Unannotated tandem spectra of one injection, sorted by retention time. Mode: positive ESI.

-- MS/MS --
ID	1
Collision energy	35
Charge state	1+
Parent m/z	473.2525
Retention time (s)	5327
n | m/z | intensité
1 | 193.071 | 1000
2 | 245.117 | 948
3 | 273.157 | 876
4 | 296.241 | 746
5 | 297.232 | 684
6 | 315.290 | 653
7 | 340.308 | 854
8 | 368.295 | 635
9 | 381.378 | 929
10 | 439.343 | 617

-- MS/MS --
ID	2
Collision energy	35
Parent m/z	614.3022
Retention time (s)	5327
n | m/z | intensité
1 | 351.260 | 281
2 | 375.406 | 252
3 | 479.180 | 260
4 | 553.425 | 248
5 | 567.805 | 399
6 | 581.582 | 370
7 | 586.718 | 246
8 | 595.343 | 969
9 | 596.405 | 1000
10 | 597.363 | 937

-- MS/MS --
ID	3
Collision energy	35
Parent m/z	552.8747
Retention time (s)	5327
n | m/z | intensité
1 | 405.438 | 322
2 | 406.430 | 124
3 | 417.271 | 503
4 | 418.402 | 1000
5 | 423.366 | 103
6 | 489.274 | 112
7 | 492.443 | 119
8 | 503.045 | 104
9 | 534.401 | 552
10 | 535.446 | 490

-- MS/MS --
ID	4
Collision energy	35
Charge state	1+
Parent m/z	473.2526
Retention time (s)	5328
n | m/z | intensité
1 | 193.019 | 923
2 | 227.191 | 714
3 | 245.167 | 667
4 | 273.131 | 727
5 | 311.161 | 491
6 | 315.160 | 477
7 | 339.358 | 484
8 | 340.285 | 574
9 | 363.401 | 534
10 | 381.336 | 1000

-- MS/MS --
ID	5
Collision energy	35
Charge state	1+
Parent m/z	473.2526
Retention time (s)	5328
n | m/z | intensité
1 | 193.155 | 803
2 | 227.146 | 643
3 | 245.202 | 913
4 | 273.138 | 752
5 | 296.277 | 911
6 | 297.317 | 634
7 | 315.195 | 729
8 | 340.307 | 1000
9 | 363.343 | 672
10 | 439.287 | 868

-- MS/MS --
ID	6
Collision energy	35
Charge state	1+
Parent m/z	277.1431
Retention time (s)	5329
n | m/z | intensité
1 | 82.995 | 1000
2 | 163.069 | 207
3 | 179.083 | 241
4 | 195.117 | 226
5 | 219.168 | 208
6 | 221.235 | 300
7 | 231.219 | 237
8 | 235.206 | 698
9 | 249.113 | 315
10 | 259.247 | 914

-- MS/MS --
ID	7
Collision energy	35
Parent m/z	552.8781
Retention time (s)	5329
n | m/z | intensité
1 | 401.234 | 79
2 | 405.444 | 483
3 | 417.422 | 413
4 | 418.389 | 1000
5 | 494.602 | 99
6 | 495.410 | 101
7 | 507.240 | 190
8 | 516.245 | 87
9 | 534.431 | 489
10 | 535.504 | 289

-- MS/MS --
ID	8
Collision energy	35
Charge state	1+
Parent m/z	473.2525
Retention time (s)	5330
n | m/z | intensité
1 | 193.083 | 1000
2 | 200.951 | 602
3 | 217.157 | 687
4 | 245.166 | 748
5 | 311.325 | 580
6 | 339.209 | 753
7 | 340.302 | 728
8 | 367.301 | 859
9 | 381.285 | 833
10 | 439.382 | 829

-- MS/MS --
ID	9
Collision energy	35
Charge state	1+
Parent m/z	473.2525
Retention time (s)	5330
n | m/z | intensité
1 | 193.151 | 912
2 | 245.126 | 1000
3 | 273.207 | 837
4 | 296.248 | 773
5 | 297.247 | 684
6 | 314.191 | 682
7 | 315.368 | 647
8 | 340.308 | 977
9 | 381.310 | 684
10 | 439.336 | 736

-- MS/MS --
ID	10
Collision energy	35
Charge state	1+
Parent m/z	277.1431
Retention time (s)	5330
n | m/z | intensité
1 | 83.043 | 1000
2 | 179.073 | 127
3 | 193.204 | 128
4 | 195.175 | 233
5 | 217.191 | 144
6 | 219.164 | 129
7 | 235.231 | 635
8 | 248.288 | 130
9 | 249.219 | 253
10 | 262.215 | 143

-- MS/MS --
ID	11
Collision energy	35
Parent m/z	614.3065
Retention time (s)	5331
n | m/z | intensité
1 | 367.246 | 205
2 | 383.176 | 206
3 | 553.414 | 319
4 | 555.613 | 203
5 | 567.559 | 185
6 | 581.464 | 240
7 | 583.529 | 284
8 | 595.502 | 1000
9 | 596.427 | 810
10 | 597.425 | 235

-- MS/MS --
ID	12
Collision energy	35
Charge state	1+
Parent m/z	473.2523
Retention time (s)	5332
n | m/z | intensité
1 | 193.148 | 884
2 | 227.160 | 702
3 | 245.207 | 777
4 | 273.142 | 569
5 | 296.308 | 639
6 | 297.209 | 767
7 | 339.177 | 607
8 | 363.407 | 665
9 | 381.360 | 1000
10 | 439.350 | 896

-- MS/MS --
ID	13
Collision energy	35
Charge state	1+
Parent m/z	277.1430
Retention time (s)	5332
n | m/z | intensité
1 | 82.973 | 867
2 | 150.027 | 151
3 | 195.006 | 244
4 | 207.131 | 156
5 | 230.900 | 229
6 | 235.093 | 731
7 | 235.978 | 177
8 | 249.276 | 254
9 | 259.103 | 1000
10 | 262.281 | 149

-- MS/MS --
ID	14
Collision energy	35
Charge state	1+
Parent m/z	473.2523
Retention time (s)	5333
n | m/z | intensité
1 | 193.169 | 1000
2 | 227.196 | 615
3 | 245.167 | 724
4 | 273.107 | 711
5 | 296.198 | 617
6 | 297.259 | 644
7 | 315.256 | 624
8 | 340.282 | 838
9 | 381.365 | 712
10 | 439.316 | 786

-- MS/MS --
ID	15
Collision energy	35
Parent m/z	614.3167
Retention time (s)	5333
n | m/z | intensité
1 | 281.228 | 156
2 | 365.331 | 178
3 | 422.390 | 158
4 | 442.391 | 135
5 | 545.601 | 153
6 | 568.064 | 331
7 | 595.559 | 1000
8 | 596.568 | 697
9 | 597.542 | 430
10 | 598.904 | 155

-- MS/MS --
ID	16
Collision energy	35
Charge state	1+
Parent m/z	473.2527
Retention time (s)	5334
n | m/z | intensité
1 | 193.188 | 1000
2 | 217.098 | 673
3 | 245.063 | 633
4 | 273.258 | 581
5 | 315.364 | 722
6 | 339.327 | 978
7 | 353.047 | 793
8 | 368.306 | 565
9 | 381.397 | 822
10 | 439.407 | 626

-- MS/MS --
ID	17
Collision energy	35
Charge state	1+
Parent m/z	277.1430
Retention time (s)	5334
n | m/z | intensité
1 | 83.014 | 1000
2 | 148.852 | 226
3 | 179.065 | 246
4 | 195.070 | 331
5 | 219.246 | 223
6 | 231.056 | 290
7 | 232.954 | 196
8 | 235.244 | 686
9 | 236.248 | 216
10 | 259.254 | 946

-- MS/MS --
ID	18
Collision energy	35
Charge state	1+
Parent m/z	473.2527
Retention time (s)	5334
n | m/z | intensité
1 | 193.106 | 1000
2 | 245.109 | 998
3 | 273.115 | 880
4 | 296.265 | 918
5 | 315.237 | 621
6 | 339.343 | 575
7 | 340.301 | 677
8 | 368.346 | 742
9 | 381.411 | 807
10 | 439.392 | 740

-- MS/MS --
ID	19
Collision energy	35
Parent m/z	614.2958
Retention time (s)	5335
n | m/z | intensité
1 | 427.392 | 212
2 | 430.287 | 168
3 | 549.537 | 164
4 | 553.604 | 250
5 | 563.981 | 163
6 | 567.517 | 315
7 | 568.536 | 345
8 | 595.422 | 1000
9 | 596.413 | 954
10 | 597.502 | 522

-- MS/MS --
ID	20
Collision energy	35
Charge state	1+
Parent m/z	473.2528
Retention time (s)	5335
n | m/z | intensité
1 | 193.089 | 862
2 | 227.150 | 614
3 | 245.176 | 786
4 | 273.089 | 1000
5 | 311.303 | 703
6 | 363.430 | 640
7 | 367.319 | 806
8 | 368.342 | 849
9 | 381.263 | 958
10 | 455.304 | 818

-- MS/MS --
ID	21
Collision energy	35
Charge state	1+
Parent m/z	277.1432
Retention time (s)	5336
n | m/z | intensité
1 | 82.990 | 1000
2 | 151.027 | 117
3 | 195.161 | 244
4 | 219.180 | 149
5 | 231.097 | 186
6 | 235.266 | 266
7 | 241.226 | 129
8 | 249.294 | 195
9 | 259.196 | 634
10 | 262.061 | 100

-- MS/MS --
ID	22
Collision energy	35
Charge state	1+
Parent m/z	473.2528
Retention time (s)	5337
n | m/z | intensité
1 | 193.081 | 953
2 | 217.149 | 679
3 | 245.164 | 906
4 | 273.158 | 1000
5 | 296.209 | 676
6 | 297.245 | 671
7 | 314.311 | 832
8 | 315.324 | 698
9 | 340.292 | 798
10 | 381.399 | 811

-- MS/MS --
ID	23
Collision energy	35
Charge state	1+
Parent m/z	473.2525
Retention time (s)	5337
n | m/z | intensité
1 | 193.169 | 889
2 | 217.170 | 736
3 | 273.112 | 830
4 | 297.238 | 669
5 | 311.354 | 799
6 | 339.305 | 776
7 | 340.302 | 691
8 | 367.325 | 909
9 | 381.368 | 1000
10 | 455.329 | 912

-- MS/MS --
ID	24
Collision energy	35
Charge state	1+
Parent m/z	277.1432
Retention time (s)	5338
n | m/z | intensité
1 | 82.986 | 1000
2 | 179.127 | 174
3 | 195.145 | 163
4 | 203.201 | 164
5 | 207.097 | 175
6 | 219.130 | 231
7 | 231.173 | 198
8 | 235.266 | 382
9 | 249.021 | 269
10 | 259.142 | 853

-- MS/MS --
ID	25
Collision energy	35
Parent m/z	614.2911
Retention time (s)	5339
n | m/z | intensité
1 | 309.134 | 220
2 | 441.454 | 203
3 | 554.937 | 200
4 | 567.536 | 253
5 | 569.432 | 349
6 | 579.302 | 194
7 | 582.564 | 331
8 | 595.656 | 1000
9 | 596.641 | 743
10 | 597.532 | 468

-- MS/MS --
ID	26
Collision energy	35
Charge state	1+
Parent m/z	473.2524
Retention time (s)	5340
n | m/z | intensité
1 | 193.142 | 983
2 | 227.099 | 810
3 | 245.124 | 912
4 | 273.154 | 798
5 | 296.332 | 958
6 | 339.224 | 748
7 | 381.296 | 973
8 | 439.349 | 850
9 | 454.535 | 934
10 | 455.412 | 1000

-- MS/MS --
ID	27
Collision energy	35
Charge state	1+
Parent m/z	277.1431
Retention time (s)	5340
n | m/z | intensité
1 | 83.003 | 1000
2 | 167.087 | 89
3 | 179.008 | 114
4 | 195.168 | 149
5 | 219.222 | 163
6 | 221.165 | 131
7 | 235.279 | 322
8 | 249.238 | 139
9 | 258.219 | 119
10 | 259.227 | 667

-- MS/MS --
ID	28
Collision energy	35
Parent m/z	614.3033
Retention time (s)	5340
n | m/z | intensité
1 | 222.066 | 145
2 | 413.112 | 160
3 | 492.267 | 170
4 | 555.574 | 172
5 | 565.382 | 193
6 | 567.626 | 512
7 | 581.758 | 210
8 | 595.606 | 1000
9 | 596.571 | 690
10 | 597.518 | 565

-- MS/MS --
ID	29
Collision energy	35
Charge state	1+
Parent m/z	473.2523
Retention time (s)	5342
n | m/z | intensité
1 | 193.086 | 774
2 | 227.119 | 746
3 | 231.199 | 705
4 | 273.229 | 752
5 | 315.329 | 682
6 | 340.329 | 712
7 | 353.304 | 652
8 | 381.414 | 909
9 | 439.424 | 742
10 | 455.376 | 1000

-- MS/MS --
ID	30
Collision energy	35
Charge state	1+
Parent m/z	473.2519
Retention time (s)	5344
n | m/z | intensité
1 | 193.129 | 582
2 | 227.202 | 437
3 | 245.169 | 554
4 | 255.197 | 439
5 | 297.330 | 458
6 | 315.234 | 481
7 | 339.330 | 509
8 | 363.329 | 472
9 | 381.354 | 507
10 | 455.342 | 1000

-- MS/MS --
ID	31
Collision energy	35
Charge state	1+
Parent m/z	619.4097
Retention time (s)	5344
n | m/z | intensité
1 | 409.341 | 28
2 | 425.254 | 1000
3 | 600.565 | 25
4 | 601.485 | 28

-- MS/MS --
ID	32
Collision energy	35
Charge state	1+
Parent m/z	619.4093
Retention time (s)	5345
n | m/z | intensité
1 | 409.374 | 26
2 | 425.291 | 1000
3 | 600.577 | 24
4 | 601.464 | 32

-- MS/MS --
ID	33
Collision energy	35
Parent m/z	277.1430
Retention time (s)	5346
n | m/z | intensité
1 | 83.009 | 753
2 | 152.861 | 246
3 | 179.094 | 209
4 | 217.149 | 217
5 | 221.049 | 315
6 | 231.122 | 492
7 | 235.228 | 473
8 | 249.303 | 400
9 | 258.268 | 194
10 | 259.224 | 1000

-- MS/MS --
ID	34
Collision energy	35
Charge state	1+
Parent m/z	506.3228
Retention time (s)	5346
n | m/z | intensité
1 | 291.321 | 62
2 | 365.436 | 646
3 | 445.104 | 33
4 | 488.225 | 1000

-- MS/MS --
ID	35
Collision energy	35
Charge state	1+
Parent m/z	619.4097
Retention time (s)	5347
n | m/z | intensité
1 | 409.420 | 21
2 | 425.336 | 1000
3 | 601.477 | 30

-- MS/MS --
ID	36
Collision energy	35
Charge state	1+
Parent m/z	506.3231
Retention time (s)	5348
n | m/z | intensité
1 | 291.363 | 35
2 | 365.452 | 696
3 | 445.234 | 42
4 | 447.464 | 28
5 | 488.263 | 1000

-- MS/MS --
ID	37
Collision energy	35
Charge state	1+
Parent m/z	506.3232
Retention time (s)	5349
n | m/z | intensité
1 | 291.278 | 63
2 | 365.440 | 728
3 | 408.354 | 22
4 | 447.515 | 30
5 | 488.270 | 1000

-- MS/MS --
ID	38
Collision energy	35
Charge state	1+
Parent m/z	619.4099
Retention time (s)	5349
n | m/z | intensité
1 | 409.298 | 32
2 | 425.315 | 1000
3 | 601.487 | 37

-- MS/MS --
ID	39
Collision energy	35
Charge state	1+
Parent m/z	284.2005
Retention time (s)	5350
n | m/z | intensité
1 | 129.982 | 263
2 | 156.123 | 286
3 | 157.056 | 1000
4 | 158.024 | 84
5 | 186.158 | 88
6 | 199.076 | 78
7 | 200.149 | 125
8 | 254.233 | 83
9 | 256.221 | 466
10 | 266.252 | 116

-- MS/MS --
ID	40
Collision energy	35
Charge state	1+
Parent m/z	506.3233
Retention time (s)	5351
n | m/z | intensité
1 | 291.284 | 57
2 | 365.437 | 668
3 | 445.272 | 46
4 | 488.245 | 1000

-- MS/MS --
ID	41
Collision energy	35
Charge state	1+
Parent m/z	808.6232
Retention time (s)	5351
n | m/z | intensité
1 | 313.386 | 118
2 | 419.325 | 168
3 | 437.309 | 22
4 | 478.472 | 20
5 | 496.544 | 1000
6 | 790.693 | 29

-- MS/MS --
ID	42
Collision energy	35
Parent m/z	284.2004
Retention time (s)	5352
n | m/z | intensité
1 | 130.017 | 218
2 | 156.001 | 331
3 | 157.060 | 1000
4 | 158.032 | 117
5 | 186.157 | 99
6 | 199.060 | 84
7 | 200.117 | 126
8 | 254.227 | 77
9 | 256.217 | 457
10 | 266.234 | 106

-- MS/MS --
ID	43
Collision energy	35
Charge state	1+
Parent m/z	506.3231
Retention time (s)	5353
n | m/z | intensité
1 | 291.295 | 61
2 | 365.435 | 746
3 | 445.364 | 30
4 | 446.293 | 25
5 | 462.528 | 23
6 | 488.266 | 1000
7 | 489.112 | 42

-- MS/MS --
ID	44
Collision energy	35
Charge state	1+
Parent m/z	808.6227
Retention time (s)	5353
n | m/z | intensité
1 | 313.341 | 79
2 | 419.430 | 164
3 | 496.472 | 1000
4 | 790.444 | 41

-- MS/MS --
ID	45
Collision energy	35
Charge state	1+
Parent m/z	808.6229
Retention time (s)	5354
n | m/z | intensité
1 | 419.436 | 142
2 | 478.485 | 25
3 | 496.464 | 1000
4 | 790.678 | 64

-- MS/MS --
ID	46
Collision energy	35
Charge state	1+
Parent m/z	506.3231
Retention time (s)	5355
n | m/z | intensité
1 | 291.361 | 34
2 | 300.835 | 23
3 | 334.318 | 27
4 | 365.440 | 1000
5 | 445.229 | 60
6 | 486.905 | 20
7 | 487.739 | 252
8 | 488.356 | 910

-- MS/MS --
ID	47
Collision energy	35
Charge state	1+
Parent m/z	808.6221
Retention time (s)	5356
n | m/z | intensité
1 | 419.370 | 182
2 | 437.428 | 20
3 | 478.674 | 28
4 | 496.476 | 1000
5 | 790.698 | 33

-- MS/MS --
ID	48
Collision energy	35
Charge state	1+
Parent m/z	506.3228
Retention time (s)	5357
n | m/z | intensité
1 | 291.310 | 35
2 | 347.377 | 27
3 | 365.427 | 859
4 | 445.370 | 89
5 | 447.447 | 39
6 | 448.471 | 22
7 | 460.483 | 22
8 | 461.420 | 27
9 | 463.468 | 21
10 | 488.339 | 1000

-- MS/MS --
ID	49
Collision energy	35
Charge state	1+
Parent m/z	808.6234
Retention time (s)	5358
n | m/z | intensité
1 | 419.404 | 163
2 | 478.528 | 25
3 | 496.578 | 1000
4 | 790.407 | 25

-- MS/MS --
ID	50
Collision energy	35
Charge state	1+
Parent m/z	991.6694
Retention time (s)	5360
n | m/z | intensité
1 | 478.523 | 358
2 | 496.399 | 1000
3 | 510.522 | 84
4 | 599.437 | 89
5 | 973.348 | 26

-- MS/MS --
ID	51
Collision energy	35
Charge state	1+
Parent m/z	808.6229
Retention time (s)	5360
n | m/z | intensité
1 | 313.296 | 82
2 | 419.440 | 152
3 | 478.294 | 24
4 | 496.530 | 1000
5 | 790.783 | 29

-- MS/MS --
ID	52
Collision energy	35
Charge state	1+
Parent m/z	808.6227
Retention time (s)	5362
n | m/z | intensité
1 | 419.351 | 155
2 | 437.370 | 27
3 | 478.437 | 20
4 | 496.549 | 1000
5 | 566.467 | 23
6 | 790.618 | 21

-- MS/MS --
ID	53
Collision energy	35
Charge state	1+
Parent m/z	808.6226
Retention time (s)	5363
n | m/z | intensité
1 | 313.341 | 77
2 | 419.297 | 175
3 | 496.538 | 1000
4 | 566.450 | 25
5 | 790.714 | 26

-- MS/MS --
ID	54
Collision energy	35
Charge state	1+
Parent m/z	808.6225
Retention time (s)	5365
n | m/z | intensité
1 | 313.367 | 92
2 | 419.432 | 182
3 | 478.399 | 36
4 | 496.451 | 1000
5 | 566.243 | 29
6 | 790.626 | 44

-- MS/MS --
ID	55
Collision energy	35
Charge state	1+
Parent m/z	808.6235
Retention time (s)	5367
n | m/z | intensité
1 | 313.330 | 89
2 | 419.396 | 185
3 | 478.521 | 25
4 | 496.481 | 1000
5 | 566.320 | 40
6 | 790.544 | 31

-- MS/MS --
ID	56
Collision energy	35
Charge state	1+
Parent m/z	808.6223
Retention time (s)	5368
n | m/z | intensité
1 | 313.363 | 103
2 | 419.378 | 144
3 | 496.470 | 1000
4 | 566.425 | 43
5 | 790.677 | 27

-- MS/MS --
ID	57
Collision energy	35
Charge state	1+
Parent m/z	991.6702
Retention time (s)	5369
n | m/z | intensité
1 | 478.414 | 400
2 | 479.405 | 64
3 | 496.437 | 1000
4 | 497.557 | 137
5 | 510.551 | 61
6 | 599.432 | 72

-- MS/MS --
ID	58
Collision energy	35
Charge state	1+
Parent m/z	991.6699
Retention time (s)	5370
n | m/z | intensité
1 | 478.434 | 408
2 | 496.429 | 1000
3 | 510.419 | 63
4 | 599.491 | 79

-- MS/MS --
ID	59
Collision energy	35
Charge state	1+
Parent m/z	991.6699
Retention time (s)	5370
n | m/z | intensité
1 | 478.459 | 347
2 | 479.520 | 52
3 | 496.441 | 1000
4 | 497.481 | 105
5 | 510.514 | 61
6 | 599.362 | 91

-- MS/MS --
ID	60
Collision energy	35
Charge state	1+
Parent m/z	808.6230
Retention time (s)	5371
n | m/z | intensité
1 | 313.342 | 94
2 | 419.371 | 170
3 | 478.342 | 20
4 | 496.576 | 1000
5 | 566.414 | 42
6 | 790.712 | 33

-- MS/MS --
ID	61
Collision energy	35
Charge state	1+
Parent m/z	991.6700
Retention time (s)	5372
n | m/z | intensité
1 | 478.430 | 428
2 | 496.408 | 1000
3 | 510.382 | 74
4 | 599.378 | 60
5 | 932.710 | 26

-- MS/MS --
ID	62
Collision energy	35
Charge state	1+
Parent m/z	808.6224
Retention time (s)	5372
n | m/z | intensité
1 | 313.382 | 90
2 | 419.409 | 164
3 | 478.569 | 22
4 | 496.474 | 1000
5 | 566.431 | 37

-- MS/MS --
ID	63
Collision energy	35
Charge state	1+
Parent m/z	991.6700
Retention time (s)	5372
n | m/z | intensité
1 | 478.450 | 368
2 | 479.503 | 50
3 | 496.425 | 1000
4 | 497.491 | 158
5 | 510.532 | 64
6 | 599.399 | 73

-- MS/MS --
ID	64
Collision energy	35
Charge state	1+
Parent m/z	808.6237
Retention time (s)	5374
n | m/z | intensité
1 | 313.304 | 76
2 | 419.378 | 174
3 | 496.485 | 1000
4 | 566.497 | 36
5 | 790.630 | 33

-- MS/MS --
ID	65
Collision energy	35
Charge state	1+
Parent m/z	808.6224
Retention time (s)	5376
n | m/z | intensité
1 | 313.350 | 88
2 | 419.352 | 196
3 | 437.453 | 26
4 | 478.479 | 21
5 | 496.458 | 1000
6 | 566.358 | 34
7 | 790.641 | 29

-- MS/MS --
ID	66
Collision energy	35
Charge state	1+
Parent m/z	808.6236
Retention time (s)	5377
n | m/z | intensité
1 | 419.389 | 158
2 | 478.479 | 24
3 | 496.531 | 1000
4 | 566.272 | 26
5 | 790.813 | 21

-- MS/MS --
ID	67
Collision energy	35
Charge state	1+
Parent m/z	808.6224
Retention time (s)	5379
n | m/z | intensité
1 | 313.379 | 76
2 | 419.454 | 171
3 | 437.339 | 22
4 | 496.481 | 1000
5 | 566.491 | 23

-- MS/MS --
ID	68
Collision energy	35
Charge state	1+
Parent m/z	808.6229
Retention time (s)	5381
n | m/z | intensité
1 | 313.375 | 85
2 | 419.341 | 164
3 | 496.427 | 1000
4 | 790.482 | 31

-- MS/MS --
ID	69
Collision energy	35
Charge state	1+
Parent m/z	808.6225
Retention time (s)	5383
n | m/z | intensité
1 | 419.431 | 196
2 | 478.584 | 30
3 | 496.509 | 1000
4 | 790.552 | 47

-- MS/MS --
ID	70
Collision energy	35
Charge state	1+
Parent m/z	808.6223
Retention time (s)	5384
n | m/z | intensité
1 | 313.346 | 95
2 | 419.341 | 188
3 | 496.474 | 1000
4 | 790.608 | 34

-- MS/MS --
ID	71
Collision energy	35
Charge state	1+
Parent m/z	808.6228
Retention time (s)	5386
n | m/z | intensité
1 | 313.328 | 110
2 | 419.319 | 168
3 | 437.384 | 23
4 | 496.547 | 1000
5 | 790.564 | 33

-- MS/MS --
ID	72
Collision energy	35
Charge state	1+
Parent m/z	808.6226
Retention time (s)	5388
n | m/z | intensité
1 | 313.340 | 75
2 | 419.347 | 167
3 | 478.383 | 24
4 | 496.453 | 1000
5 | 790.751 | 38

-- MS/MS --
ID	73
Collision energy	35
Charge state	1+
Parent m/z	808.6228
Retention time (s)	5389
n | m/z | intensité
1 | 419.391 | 183
2 | 478.581 | 31
3 | 496.463 | 1000
4 | 790.683 | 31

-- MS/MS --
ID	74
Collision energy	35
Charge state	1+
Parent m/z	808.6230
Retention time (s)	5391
n | m/z | intensité
1 | 419.341 | 152
2 | 496.478 | 1000
3 | 790.560 | 42

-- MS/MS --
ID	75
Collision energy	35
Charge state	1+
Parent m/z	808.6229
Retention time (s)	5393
n | m/z | intensité
1 | 313.365 | 97
2 | 419.434 | 159
3 | 437.300 | 21
4 | 478.434 | 41
5 | 496.476 | 1000
6 | 790.545 | 56

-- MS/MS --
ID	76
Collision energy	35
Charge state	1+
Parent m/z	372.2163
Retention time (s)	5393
n | m/z | intensité
1 | 113.970 | 29
2 | 142.054 | 141
3 | 184.013 | 1000

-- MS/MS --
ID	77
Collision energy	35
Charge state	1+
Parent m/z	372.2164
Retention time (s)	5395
n | m/z | intensité
1 | 114.078 | 27
2 | 142.030 | 135
3 | 183.995 | 1000

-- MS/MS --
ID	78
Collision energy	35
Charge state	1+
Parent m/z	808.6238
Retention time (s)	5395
n | m/z | intensité
1 | 313.382 | 92
2 | 419.373 | 172
3 | 478.533 | 25
4 | 496.491 | 1000
5 | 790.557 | 65

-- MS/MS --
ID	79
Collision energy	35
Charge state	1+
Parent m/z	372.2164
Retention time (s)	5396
n | m/z | intensité
1 | 113.968 | 28
2 | 141.958 | 137
3 | 184.021 | 1000

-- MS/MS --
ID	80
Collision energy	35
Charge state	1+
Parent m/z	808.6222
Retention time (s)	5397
n | m/z | intensité
1 | 419.469 | 151
2 | 437.305 | 26
3 | 478.453 | 26
4 | 496.489 | 1000
5 | 661.402 | 29
6 | 790.473 | 134

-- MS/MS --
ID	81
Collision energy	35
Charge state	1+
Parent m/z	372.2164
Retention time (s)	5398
n | m/z | intensité
1 | 113.970 | 29
2 | 141.974 | 134
3 | 183.997 | 1000

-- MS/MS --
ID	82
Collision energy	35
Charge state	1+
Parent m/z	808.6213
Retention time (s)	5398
n | m/z | intensité
1 | 313.355 | 113
2 | 419.442 | 181
3 | 496.530 | 1000
4 | 643.453 | 25
5 | 661.343 | 40
6 | 715.511 | 28
7 | 790.456 | 251

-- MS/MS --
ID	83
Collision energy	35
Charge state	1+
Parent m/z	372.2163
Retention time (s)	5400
n | m/z | intensité
1 | 113.959 | 27
2 | 142.042 | 139
3 | 183.993 | 1000

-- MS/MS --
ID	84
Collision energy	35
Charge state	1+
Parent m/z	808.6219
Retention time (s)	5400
n | m/z | intensité
1 | 313.385 | 89
2 | 419.405 | 182
3 | 496.458 | 1000
4 | 643.396 | 35
5 | 661.200 | 72
6 | 715.548 | 37
7 | 789.837 | 32
8 | 790.520 | 384

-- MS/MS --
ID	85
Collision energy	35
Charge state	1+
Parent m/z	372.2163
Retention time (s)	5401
n | m/z | intensité
1 | 113.949 | 30
2 | 142.052 | 132
3 | 184.092 | 1000

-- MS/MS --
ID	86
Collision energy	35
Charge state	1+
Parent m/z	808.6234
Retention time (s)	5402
n | m/z | intensité
1 | 419.428 | 142
2 | 437.370 | 22
3 | 483.330 | 23
4 | 496.505 | 1000
5 | 643.241 | 77
6 | 660.680 | 24
7 | 661.453 | 144
8 | 715.580 | 44
9 | 733.517 | 24
10 | 790.480 | 654

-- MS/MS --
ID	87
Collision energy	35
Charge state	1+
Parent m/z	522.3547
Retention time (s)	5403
n | m/z | intensité
1 | 184.053 | 1000
2 | 504.463 | 719

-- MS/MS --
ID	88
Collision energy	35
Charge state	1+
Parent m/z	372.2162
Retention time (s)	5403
n | m/z | intensité
1 | 114.023 | 29
2 | 142.069 | 128
3 | 184.029 | 1000

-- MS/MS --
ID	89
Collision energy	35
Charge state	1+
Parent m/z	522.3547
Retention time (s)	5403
n | m/z | intensité
1 | 184.033 | 1000
2 | 185.009 | 72
3 | 504.429 | 537
4 | 505.460 | 274

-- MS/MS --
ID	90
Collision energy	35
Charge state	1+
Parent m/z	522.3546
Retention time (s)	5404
n | m/z | intensité
1 | 184.065 | 1000
2 | 504.438 | 678

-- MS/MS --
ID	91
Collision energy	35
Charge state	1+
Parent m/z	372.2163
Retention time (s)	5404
n | m/z | intensité
1 | 113.960 | 27
2 | 142.024 | 123
3 | 184.016 | 1000

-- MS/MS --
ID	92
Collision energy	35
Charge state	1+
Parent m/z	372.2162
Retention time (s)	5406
n | m/z | intensité
1 | 114.000 | 33
2 | 142.037 | 134
3 | 184.001 | 1000

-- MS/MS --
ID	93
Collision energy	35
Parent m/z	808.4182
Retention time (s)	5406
n | m/z | intensité
1 | 419.361 | 127
2 | 496.463 | 732
3 | 643.447 | 140
4 | 661.372 | 229
5 | 679.234 | 39
6 | 715.468 | 83
7 | 733.513 | 61
8 | 772.566 | 37
9 | 789.804 | 124
10 | 790.443 | 1000

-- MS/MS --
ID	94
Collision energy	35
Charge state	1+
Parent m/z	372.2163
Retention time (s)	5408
n | m/z | intensité
1 | 114.055 | 29
2 | 141.982 | 138
3 | 184.024 | 1000

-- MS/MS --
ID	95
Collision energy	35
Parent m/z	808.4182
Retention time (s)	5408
n | m/z | intensité
1 | 313.319 | 39
2 | 419.436 | 91
3 | 496.482 | 576
4 | 643.368 | 110
5 | 661.440 | 142
6 | 715.516 | 84
7 | 733.558 | 47
8 | 772.503 | 31
9 | 789.808 | 106
10 | 790.464 | 1000

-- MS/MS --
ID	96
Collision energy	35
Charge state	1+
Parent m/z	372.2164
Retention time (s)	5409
n | m/z | intensité
1 | 113.935 | 27
2 | 142.000 | 129
3 | 183.993 | 1000

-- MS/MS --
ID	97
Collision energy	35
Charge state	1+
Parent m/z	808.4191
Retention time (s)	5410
n | m/z | intensité
1 | 419.351 | 114
2 | 496.487 | 519
3 | 612.553 | 41
4 | 643.472 | 143
5 | 661.484 | 207
6 | 679.166 | 37
7 | 715.509 | 122
8 | 733.449 | 66
9 | 789.940 | 116
10 | 790.552 | 1000

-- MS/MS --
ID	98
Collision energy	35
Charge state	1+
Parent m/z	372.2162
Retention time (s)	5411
n | m/z | intensité
1 | 113.999 | 24
2 | 142.017 | 141
3 | 183.993 | 1000

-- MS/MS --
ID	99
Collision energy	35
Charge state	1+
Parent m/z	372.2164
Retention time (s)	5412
n | m/z | intensité
1 | 113.949 | 27
2 | 141.977 | 136
3 | 184.006 | 1000

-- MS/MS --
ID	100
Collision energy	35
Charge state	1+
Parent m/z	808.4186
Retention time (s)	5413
n | m/z | intensité
1 | 419.362 | 70
2 | 483.529 | 35
3 | 496.587 | 344
4 | 515.337 | 30
5 | 643.409 | 98
6 | 661.345 | 143
7 | 679.162 | 27
8 | 715.551 | 71
9 | 733.562 | 40
10 | 790.397 | 1000

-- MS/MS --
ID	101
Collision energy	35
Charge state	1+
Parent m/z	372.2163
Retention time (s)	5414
n | m/z | intensité
1 | 114.051 | 25
2 | 142.015 | 128
3 | 184.003 | 1000

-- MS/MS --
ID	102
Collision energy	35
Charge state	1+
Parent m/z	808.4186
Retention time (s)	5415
n | m/z | intensité
1 | 313.362 | 38
2 | 419.430 | 50
3 | 496.445 | 315
4 | 643.420 | 119
5 | 661.289 | 198
6 | 715.349 | 68
7 | 733.479 | 49
8 | 746.676 | 36
9 | 789.716 | 100
10 | 790.421 | 1000

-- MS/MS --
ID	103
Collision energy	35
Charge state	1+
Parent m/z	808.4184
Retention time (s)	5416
n | m/z | intensité
1 | 419.435 | 46
2 | 496.524 | 369
3 | 515.458 | 24
4 | 612.553 | 34
5 | 643.406 | 117
6 | 661.445 | 144
7 | 715.498 | 81
8 | 733.520 | 50
9 | 772.511 | 29
10 | 790.404 | 1000

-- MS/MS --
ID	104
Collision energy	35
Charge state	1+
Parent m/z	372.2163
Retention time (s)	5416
n | m/z | intensité
1 | 114.012 | 30
2 | 142.027 | 147
3 | 183.975 | 1000

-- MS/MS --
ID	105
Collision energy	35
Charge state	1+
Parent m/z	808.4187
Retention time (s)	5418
n | m/z | intensité
1 | 419.423 | 73
2 | 483.527 | 33
3 | 496.553 | 380
4 | 643.377 | 112
5 | 661.285 | 158
6 | 679.318 | 43
7 | 715.553 | 75
8 | 733.501 | 35
9 | 772.399 | 43
10 | 790.347 | 1000

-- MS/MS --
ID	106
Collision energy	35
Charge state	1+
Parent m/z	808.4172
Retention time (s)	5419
n | m/z | intensité
1 | 313.387 | 46
2 | 419.404 | 75
3 | 496.583 | 451
4 | 643.442 | 127
5 | 661.479 | 224
6 | 679.386 | 40
7 | 715.558 | 91
8 | 733.587 | 42
9 | 789.786 | 89
10 | 790.463 | 1000

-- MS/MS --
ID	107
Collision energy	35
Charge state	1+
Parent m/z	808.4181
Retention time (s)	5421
n | m/z | intensité
1 | 313.348 | 49
2 | 419.411 | 123
3 | 496.424 | 695
4 | 643.450 | 156
5 | 661.351 | 241
6 | 715.516 | 73
7 | 733.489 | 87
8 | 772.584 | 58
9 | 789.863 | 159
10 | 790.493 | 1000

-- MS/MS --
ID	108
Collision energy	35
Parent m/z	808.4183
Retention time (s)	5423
n | m/z | intensité
1 | 419.507 | 117
2 | 496.544 | 825
3 | 612.373 | 39
4 | 643.404 | 90
5 | 661.423 | 157
6 | 679.290 | 39
7 | 715.443 | 99
8 | 733.456 | 62
9 | 789.723 | 111
10 | 790.407 | 1000

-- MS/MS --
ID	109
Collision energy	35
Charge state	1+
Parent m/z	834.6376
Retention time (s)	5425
n | m/z | intensité
1 | 419.442 | 99
2 | 496.451 | 1000

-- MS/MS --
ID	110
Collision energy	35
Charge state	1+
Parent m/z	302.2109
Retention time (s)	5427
n | m/z | intensité
1 | 163.994 | 285
2 | 174.052 | 241
3 | 186.155 | 225
4 | 190.115 | 393
5 | 202.060 | 1000
6 | 203.113 | 344
7 | 204.088 | 828
8 | 218.177 | 320
9 | 272.242 | 517
10 | 284.253 | 241

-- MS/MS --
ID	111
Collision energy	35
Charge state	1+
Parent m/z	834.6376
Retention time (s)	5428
n | m/z | intensité
1 | 419.396 | 103
2 | 496.431 | 1000

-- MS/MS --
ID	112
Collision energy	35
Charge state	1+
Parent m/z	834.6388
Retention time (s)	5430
n | m/z | intensité
1 | 419.423 | 102
2 | 496.452 | 1000

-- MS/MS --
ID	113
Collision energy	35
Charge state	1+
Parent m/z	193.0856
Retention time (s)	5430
n | m/z | intensité
1 | 107.039 | 51
2 | 135.083 | 255
3 | 163.025 | 569
4 | 164.986 | 1000

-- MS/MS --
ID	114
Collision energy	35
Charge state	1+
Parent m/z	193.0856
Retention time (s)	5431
n | m/z | intensité
1 | 106.994 | 55
2 | 135.028 | 272
3 | 163.031 | 569
4 | 164.976 | 1000

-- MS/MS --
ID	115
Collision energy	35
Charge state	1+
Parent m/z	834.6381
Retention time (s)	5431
n | m/z | intensité
1 | 419.412 | 120
2 | 496.451 | 1000

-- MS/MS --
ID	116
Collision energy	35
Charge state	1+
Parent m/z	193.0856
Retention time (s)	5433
n | m/z | intensité
1 | 106.950 | 60
2 | 135.040 | 276
3 | 148.088 | 20
4 | 163.027 | 571
5 | 164.970 | 1000

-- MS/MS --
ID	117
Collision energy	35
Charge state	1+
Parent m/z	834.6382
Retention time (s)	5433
n | m/z | intensité
1 | 419.409 | 107
2 | 496.498 | 1000

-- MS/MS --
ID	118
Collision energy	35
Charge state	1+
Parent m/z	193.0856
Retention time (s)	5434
n | m/z | intensité
1 | 106.973 | 54
2 | 135.090 | 280
3 | 163.013 | 581
4 | 164.993 | 1000

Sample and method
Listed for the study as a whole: Petroselinum crispum, blank sample
Mass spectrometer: LTQ-FT (Thermo Fisher Scientific)
Sample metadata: treatment: cultivation shelf grown; cultivar: Paramount; organism: Petroselinum crispum; tissue: root
Dataset: LC-MS analysis of parsley
